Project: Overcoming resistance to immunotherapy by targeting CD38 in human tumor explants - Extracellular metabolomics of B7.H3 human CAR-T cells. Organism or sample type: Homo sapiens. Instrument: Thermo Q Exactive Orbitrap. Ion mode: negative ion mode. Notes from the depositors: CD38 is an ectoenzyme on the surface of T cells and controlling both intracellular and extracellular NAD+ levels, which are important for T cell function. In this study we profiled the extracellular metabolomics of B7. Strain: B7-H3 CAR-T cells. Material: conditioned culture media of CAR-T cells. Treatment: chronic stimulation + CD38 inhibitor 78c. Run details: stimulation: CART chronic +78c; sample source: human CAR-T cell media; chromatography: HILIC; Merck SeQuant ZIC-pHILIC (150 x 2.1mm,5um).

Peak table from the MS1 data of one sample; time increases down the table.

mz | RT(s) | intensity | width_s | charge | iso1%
470.151 | 488 | 1.6e5 | 9 | - | -
429.051 | 488 | 1.6e5 | 10 | - | -
272.882 | 488 | 1.5e5 | 13 | - | -
343.088 | 489 | 7.9e5 | 10 | 1 | 13
447.061 | 489 | 5.8e5 | 10 | - | -
88.004 | 489 | 3.3e5 | 24 | - | -
330.051 | 489 | 2.9e5 | 25 | - | -
127.999 | 489 | 2.5e5 | 49 | - | -
538.125 | 489 | 1.9e5 | 6 | - | -
175.013 | 489 | 1.6e5 | 19 | - | -
200.056 | 490 | 1.2e6 | 15 | 1 | 10
362.053 | 490 | 6.7e5 | 10 | 1 | 12
455.047 | 490 | 4.0e5 | 12 | - | -
533.024 | 490 | 3.7e5 | 9 | - | -
344.102 | 490 | 3.1e5 | 10 | - | -
272.077 | 490 | 1.8e5 | 15 | - | -
320.061 | 490 | 1.6e5 | 19 | - | -
375.056 | 490 | 1.5e5 | 21 | - | -
336.898 | 490 | 1.5e5 | 19 | - | -
446.065 | 490 | 1.5e5 | 7 | - | -
336.074 | 491 | 4.0e5 | 10 | - | -
334.058 | 491 | 3.7e5 | 16 | - | -
311.017 | 491 | 3.2e5 | 14 | - | -
319.077 | 491 | 2.3e5 | 15 | - | -
454.051 | 491 | 1.9e5 | 10 | - | -
94.977 | 491 | 1.7e5 | 15 | - | -
532.027 | 491 | 1.6e5 | 9 | - | -
376.049 | 492 | 2.4e5 | 12 | - | -
326.091 | 492 | 2.3e5 | 12 | - | -
173.081 | 492 | 2.2e5 | 9 | - | -
204.014 | 492 | 2.1e5 | 17 | - | -
230.066 | 492 | 2.0e5 | 21 | - | -
434.110 | 492 | 1.9e5 | 22 | - | -
166.034 | 492 | 1.8e5 | 9 | - | -
454.119 | 493 | 5.4e5 | 9 | 1 | 24
462.105 | 493 | 3.4e5 | 9 | - | -
355.051 | 494 | 5.2e5 | 13 | 1 | 17
361.989 | 494 | 3.7e5 | 13 | - | -
362.986 | 496 | 1.6e6 | 14 | 1 | 14
344.975 | 496 | 1.3e6 | 13 | 1 | 13
